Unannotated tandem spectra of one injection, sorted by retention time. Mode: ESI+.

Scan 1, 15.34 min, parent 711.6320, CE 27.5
53.0335: 331 | 57.0707: 574 | 67.0549: 368 | 69.0706: 390 | 71.0499: 506 | 71.0862: 927 | 81.0705: 716 | 82.0738: 375 | 83.0861: 696 | 85.1018: 382 | 89.0603: 416 | 95.0861: 755 | 96.0895: 517 | 96.9622: 423 | 96.9651: 853 | 97.1018: 491 | 109.1015: 632 | 110.1050: 411 | 111.1170: 456 | 124.1206: 463 | 218.9202: 945 | 226.9519: 999 | 371.1629: 940 | 410.3357: 574 | 411.3380: 838 | 412.3441: 417 | 413.3542: 613 | 414.3554: 423 | 436.3510: 660 | 437.3545: 690 | 438.3591: 481 | 550.5726: 342 | 556.3729: 334 | 577.5117: 413 | 578.5149: 784 | 631.0659: 305

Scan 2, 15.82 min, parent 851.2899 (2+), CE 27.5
149.0451: 148 | 167.0556: 400 | 168.0544: 113 | 169.0525: 154 | 209.1025: 195 | 221.0842: 135 | 222.0857: 72 | 223.0805: 106 | 225.0431: 528 | 226.0428: 307 | 227.0396: 491 | 239.0952: 999 | 240.0950: 521 | 241.0915: 719 | 242.0926: 228 | 243.0888: 80 | 281.1422: 134 | 282.1423: 109 | 283.1391: 118 | 285.1009: 112 | 295.1030: 145 | 296.1035: 135 | 297.0999: 169 | 298.1018: 83 | 299.0620: 265 | 300.0624: 220 | 301.0588: 357 | 302.0594: 180 | 303.0570: 72 | 370.1238: 74 | 371.1204: 88 | 372.1205: 77 | 551.5046: 166 | 563.5046: 80 | 577.5189: 347 | 578.5237: 301

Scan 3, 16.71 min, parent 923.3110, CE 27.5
73.0474: 74 | 91.0579: 218 | 133.1047: 71 | 149.0451: 87 | 167.0556: 467 | 168.0542: 73 | 169.0524: 70 | 209.1026: 198 | 221.0844: 134 | 222.0841: 52 | 225.0431: 658 | 226.0426: 225 | 227.0231: 41 | 227.0394: 170 | 239.0952: 999 | 240.0951: 379 | 241.0915: 268 | 242.0925: 44 | 281.1420: 143 | 282.1431: 55 | 283.1383: 42 | 285.1006: 142 | 286.1010: 66 | 295.1033: 100 | 296.1039: 52 | 297.1005: 50 | 299.0620: 357 | 300.0621: 201 | 301.0584: 160 | 321.2410: 56 | 341.1090: 52 | 639.4953: 43 | 640.4997: 87 | 641.5092: 83 | 642.5142: 40

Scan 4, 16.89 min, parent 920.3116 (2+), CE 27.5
135.1172: 50 | 149.0452: 100 | 167.0557: 260 | 209.1027: 118 | 221.0845: 196 | 225.0432: 607 | 227.0225: 45 | 239.0953: 999 | 263.2372: 44 | 265.2533: 55 | 281.1422: 142 | 285.1009: 93 | 295.1036: 241 | 299.0621: 461 | 313.1141: 86 | 317.2090: 199 | 318.2128: 48 | 319.2248: 167 | 320.2282: 40 | 339.2900: 48 | 341.1089: 71 | 355.0702: 59 | 369.1224: 126 | 601.5199: 209 | 602.5234: 463 | 603.5315: 200 | 604.5385: 258 | 605.5428: 62 | 637.4811: 331 | 638.4843: 247 | 639.4963: 110 | 640.4997: 84 | 884.7777: 45

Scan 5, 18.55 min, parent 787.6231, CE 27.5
64.9908: 309 | 69.0706: 457 | 71.0862: 444 | 81.0706: 364 | 96.9626: 999 | 96.9660: 730 | 109.1018: 285 | 161.9849: 300 | 175.7831: 307 | 184.0741: 368 | 189.0157: 281 | 219.8042: 276 | 271.9231: 308 | 276.7996: 297 | 282.2263: 364 | 302.9597: 293 | 317.9895: 321 | 329.3461: 301 | 385.9747: 279 | 421.0877: 342 | 634.4198: 349 | 718.2750: 319

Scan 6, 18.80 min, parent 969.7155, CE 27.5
90.0920: 85 | 597.4890: 54 | 599.5040: 57 | 601.5198: 50 | 619.4706: 112 | 621.4861: 116 | 623.5018: 96 | 901.7265: 999

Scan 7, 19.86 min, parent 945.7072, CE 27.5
90.0919: 117 | 575.5041: 42 | 577.5196: 44 | 595.4705: 72 | 597.4864: 71 | 599.5031: 121 | 621.4858: 115 | 877.7266: 999

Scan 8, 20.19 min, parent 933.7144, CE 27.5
67.0558: 56 | 69.0715: 61 | 81.0715: 88 | 83.0872: 76 | 90.0930: 66 | 95.0872: 99 | 97.1028: 64 | 109.1029: 58 | 121.1029: 55 | 135.1186: 62 | 201.1660: 43 | 313.2528: 124 | 339.2895: 49 | 563.5038: 58 | 583.4707: 62 | 585.4858: 74 | 601.5194: 41 | 603.5356: 48 | 623.5024: 60 | 865.7261: 999

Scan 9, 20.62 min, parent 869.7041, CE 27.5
67.0550: 472 | 71.0863: 583 | 81.0706: 467 | 85.1017: 577 | 95.0862: 882 | 96.9624: 999 | 96.9653: 891 | 107.0860: 446 | 109.1018: 718 | 121.1015: 572 | 190.9292: 449 | 261.2210: 839 | 329.2665: 464 | 383.1116: 482 | 383.2566: 490 | 420.8007: 433 | 443.4203: 443 | 455.9558: 426 | 480.9252: 483 | 509.8629: 520 | 536.4763: 532 | 552.6865: 514 | 722.3972: 618

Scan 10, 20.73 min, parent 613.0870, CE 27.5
57.0707: 999 | 60.9397: 318 | 69.0706: 486 | 71.0863: 990 | 81.0705: 420 | 85.1017: 446 | 89.0212: 333 | 94.0999: 357 | 94.9341: 300 | 96.9623: 719 | 96.9653: 816 | 107.0863: 379 | 121.1022: 381 | 123.1311: 361 | 161.0736: 338 | 313.2754: 738 | 339.2901: 829 | 440.9379: 465 | 498.1107: 411 | 577.5189: 480 | 578.8929: 371

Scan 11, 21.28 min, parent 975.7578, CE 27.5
90.0919: 95 | 100.8635: 55 | 603.5352: 188 | 625.5170: 291 | 907.7731: 999

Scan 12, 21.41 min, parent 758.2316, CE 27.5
65.9373: 161 | 66.0542: 999 | 66.0561: 394 | 78.8820: 181 | 90.0606: 142 | 91.0580: 305 | 96.9623: 287 | 96.9651: 518 | 118.0975: 169 | 149.0447: 169 | 158.0182: 154 | 163.9758: 145 | 167.0555: 395 | 182.2103: 135 | 232.1827: 157 | 239.0960: 178 | 249.7381: 207 | 299.0625: 801 | 320.7142: 160 | 359.0287: 421 | 415.0370: 182 | 458.0142: 184 | 583.9634: 196 | 695.1873: 187

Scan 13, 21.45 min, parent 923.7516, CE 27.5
67.0219: 289 | 71.0862: 489 | 77.8700: 336 | 81.0707: 504 | 83.0665: 316 | 85.1017: 505 | 95.0861: 726 | 96.9648: 999 | 135.1172: 374 | 612.2699: 359 | 855.7385: 545 | 923.7626: 496

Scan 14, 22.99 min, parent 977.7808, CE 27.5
90.0920: 90 | 603.5358: 88 | 605.5513: 69 | 625.5173: 143 | 627.5328: 78 | 909.7891: 999

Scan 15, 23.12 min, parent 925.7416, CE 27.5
71.0862: 41 | 90.0919: 98 | 95.0860: 43 | 551.5039: 95 | 573.4857: 118 | 579.5352: 139 | 601.5169: 144 | 857.7573: 999

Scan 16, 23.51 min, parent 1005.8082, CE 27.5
90.0919: 114 | 605.5512: 55 | 627.5330: 84 | 631.5668: 52 | 633.5823: 60 | 653.5485: 84 | 655.5640: 75 | 937.8207: 999

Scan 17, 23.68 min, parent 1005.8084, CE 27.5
90.0913: 93 | 603.5352: 52 | 625.5172: 77 | 633.5820: 98 | 655.5641: 132 | 937.8206: 999

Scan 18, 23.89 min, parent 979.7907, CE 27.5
90.0919: 91 | 605.5509: 126 | 607.5665: 54 | 627.5328: 183 | 629.5485: 67 | 911.8051: 999

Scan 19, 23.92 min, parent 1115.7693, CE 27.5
90.9772: 999 | 158.9643: 899 | 226.9517: 260 | 911.8029: 65

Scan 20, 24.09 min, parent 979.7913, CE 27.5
90.0914: 108 | 605.5511: 136 | 607.5667: 64 | 627.5329: 189 | 629.5483: 64 | 911.8046: 999

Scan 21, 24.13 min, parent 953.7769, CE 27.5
90.0919: 130 | 90.9772: 42 | 579.5354: 141 | 601.5173: 157 | 607.5665: 82 | 629.5482: 94 | 885.7889: 999

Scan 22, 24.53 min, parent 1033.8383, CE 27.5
90.0919: 123 | 603.5352: 50 | 625.5174: 87 | 661.6133: 98 | 683.5954: 141 | 965.8516: 999

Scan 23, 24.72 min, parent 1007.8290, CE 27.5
90.0919: 152 | 599.5016: 56 | 633.5818: 44 | 635.5980: 42 | 655.5646: 49 | 657.5803: 46 | 683.5953: 46 | 939.8360: 999

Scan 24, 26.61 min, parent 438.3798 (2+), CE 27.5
71.0862: 58 | 80.9485: 355 | 85.1018: 45 | 89.0603: 828 | 90.9772: 295 | 96.9630: 181 | 96.9665: 47 | 107.0707: 78 | 107.9672: 196 | 133.0861: 999 | 149.1176: 137 | 151.0966: 96 | 158.9642: 221 | 175.9545: 48 | 177.1124: 178 | 195.1231: 83 | 216.9228: 311 | 226.9519: 72 | 227.2010: 55 | 228.5428: 40 | 239.1491: 776 | 243.9423: 56

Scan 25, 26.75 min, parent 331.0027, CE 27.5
80.9486: 58 | 98.9847: 999 | 159.0419: 264 | 176.9894: 91

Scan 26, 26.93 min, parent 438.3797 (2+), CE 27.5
65.6711: 274 | 71.0863: 79 | 80.9485: 351 | 89.0603: 856 | 90.9772: 220 | 96.9638: 129 | 107.0708: 70 | 107.9673: 202 | 133.0862: 999 | 149.1174: 126 | 151.0967: 92 | 158.9642: 171 | 177.1123: 185 | 195.1231: 85 | 216.9228: 164 | 226.9518: 70 | 227.2012: 81 | 239.1491: 916 | 243.9424: 48

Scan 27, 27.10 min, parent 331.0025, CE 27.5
80.9485: 56 | 98.9847: 999 | 159.0418: 260 | 174.9925: 41 | 176.9894: 67

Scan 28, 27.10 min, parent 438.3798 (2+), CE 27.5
66.3568: 131 | 71.0863: 55 | 80.9485: 274 | 89.0603: 773 | 90.9772: 246 | 96.9637: 64 | 107.0708: 61 | 107.9672: 207 | 133.0862: 999 | 149.1176: 134 | 151.0966: 95 | 158.9642: 237 | 177.1124: 163 | 195.1230: 64 | 216.9230: 294 | 226.9518: 76 | 239.1492: 724 | 243.9420: 53

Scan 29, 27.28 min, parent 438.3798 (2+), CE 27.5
66.3571: 80 | 80.9485: 311 | 85.1017: 50 | 89.0603: 857 | 90.9772: 251 | 96.9642: 58 | 107.0707: 68 | 107.9673: 184 | 133.0862: 999 | 149.1174: 117 | 151.0967: 121 | 158.9644: 177 | 175.9543: 58 | 177.1123: 192 | 195.1229: 58 | 216.9229: 289 | 226.9516: 107 | 227.2010: 50 | 239.1491: 739 | 243.9416: 45

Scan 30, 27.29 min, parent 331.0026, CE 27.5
80.9485: 57 | 98.9847: 999 | 159.0419: 297 | 176.9894: 99

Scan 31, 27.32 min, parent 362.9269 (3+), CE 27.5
89.0604: 66 | 90.9772: 922 | 133.0862: 49 | 139.0426: 45 | 149.0236: 55 | 158.9643: 999 | 195.1227: 43 | 226.9517: 166 | 251.0473: 83

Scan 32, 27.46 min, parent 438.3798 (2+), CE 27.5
66.1778: 90 | 66.1798: 80 | 71.0863: 56 | 80.9485: 312 | 89.0603: 759 | 90.9772: 257 | 96.9637: 80 | 98.9194: 43 | 107.0708: 79 | 107.9673: 202 | 133.0862: 999 | 149.1175: 165 | 151.0967: 106 | 158.9644: 166 | 175.9543: 54 | 177.1122: 213 | 195.1231: 67 | 216.9230: 218 | 226.9514: 58 | 227.2009: 54 | 239.1492: 766 | 243.9424: 56

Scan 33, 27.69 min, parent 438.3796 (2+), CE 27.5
71.0861: 42 | 80.9485: 344 | 89.0603: 774 | 90.9772: 236 | 96.9628: 187 | 96.9663: 73 | 107.0707: 74 | 107.9673: 224 | 133.0862: 999 | 149.1173: 147 | 151.0966: 117 | 158.9643: 163 | 175.9544: 41 | 177.1124: 206 | 195.1231: 46 | 216.9230: 264 | 226.9520: 55 | 227.2010: 44 | 239.1491: 820 | 243.9417: 48

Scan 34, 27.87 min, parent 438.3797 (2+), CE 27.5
71.0863: 48 | 80.9485: 284 | 85.1018: 56 | 89.0603: 735 | 90.9773: 261 | 96.9629: 120 | 96.9663: 51 | 107.0708: 56 | 107.9673: 201 | 133.0862: 999 | 149.1172: 136 | 151.0968: 114 | 158.9644: 174 | 175.9545: 46 | 177.1124: 198 | 195.1232: 92 | 216.9230: 264 | 226.9523: 79 | 227.2010: 52 | 239.1492: 734 | 243.9419: 41

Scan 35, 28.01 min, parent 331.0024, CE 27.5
65.9852: 64 | 80.9485: 47 | 98.9847: 999 | 159.0419: 274 | 174.9924: 56 | 176.9895: 113

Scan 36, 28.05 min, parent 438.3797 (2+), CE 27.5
66.3596: 126 | 71.0862: 50 | 80.9485: 329 | 89.0603: 725 | 90.9772: 267 | 96.9641: 68 | 98.9193: 52 | 107.0707: 52 | 107.9673: 240 | 133.0862: 999 | 149.1175: 129 | 151.0967: 120 | 158.9642: 183 | 175.9545: 45 | 177.1123: 188 | 195.1230: 68 | 216.9229: 315 | 226.9513: 112 | 227.2008: 64 | 239.1491: 757 | 243.9421: 48

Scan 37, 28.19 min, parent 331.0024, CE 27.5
80.9485: 47 | 96.9638: 41 | 98.9847: 999 | 159.0419: 270 | 174.9926: 56 | 176.9895: 84

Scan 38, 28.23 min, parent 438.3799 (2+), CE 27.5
65.5656: 311 | 71.0863: 43 | 80.9485: 323 | 85.1019: 49 | 89.0603: 849 | 90.9772: 307 | 96.9643: 149 | 107.0708: 67 | 107.9674: 172 | 133.0862: 999 | 149.1174: 122 | 151.0967: 138 | 158.9643: 203 | 175.9544: 59 | 177.1124: 195 | 195.1233: 90 | 216.9230: 238 | 226.9522: 90 | 239.1492: 815 | 243.9419: 67

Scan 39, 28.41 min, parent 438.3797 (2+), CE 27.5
71.0863: 65 | 80.9485: 309 | 89.0603: 726 | 90.9773: 249 | 96.9630: 115 | 98.9194: 55 | 107.9673: 205 | 133.0862: 999 | 149.1174: 146 | 151.0969: 99 | 158.9644: 203 | 177.1125: 163 | 195.1231: 72 | 216.9230: 251 | 226.9520: 89 | 239.1492: 720 | 243.9415: 41

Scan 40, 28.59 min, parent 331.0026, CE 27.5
80.9485: 57 | 98.9847: 999 | 159.0419: 288 | 174.9924: 54 | 176.9895: 104

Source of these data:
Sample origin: Homo sapiens
Acquired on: Thermo Q Exactive Orbitrap
Preparation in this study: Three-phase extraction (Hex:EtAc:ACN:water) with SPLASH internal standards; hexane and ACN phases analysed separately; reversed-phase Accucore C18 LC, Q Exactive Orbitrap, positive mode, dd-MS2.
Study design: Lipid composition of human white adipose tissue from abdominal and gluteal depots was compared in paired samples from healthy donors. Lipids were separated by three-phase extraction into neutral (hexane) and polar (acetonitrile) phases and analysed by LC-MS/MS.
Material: adipose tissue
Extract: hexane phase (neutral lipids)
Clinical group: healthy
Sample: extraction phase: HEX
Data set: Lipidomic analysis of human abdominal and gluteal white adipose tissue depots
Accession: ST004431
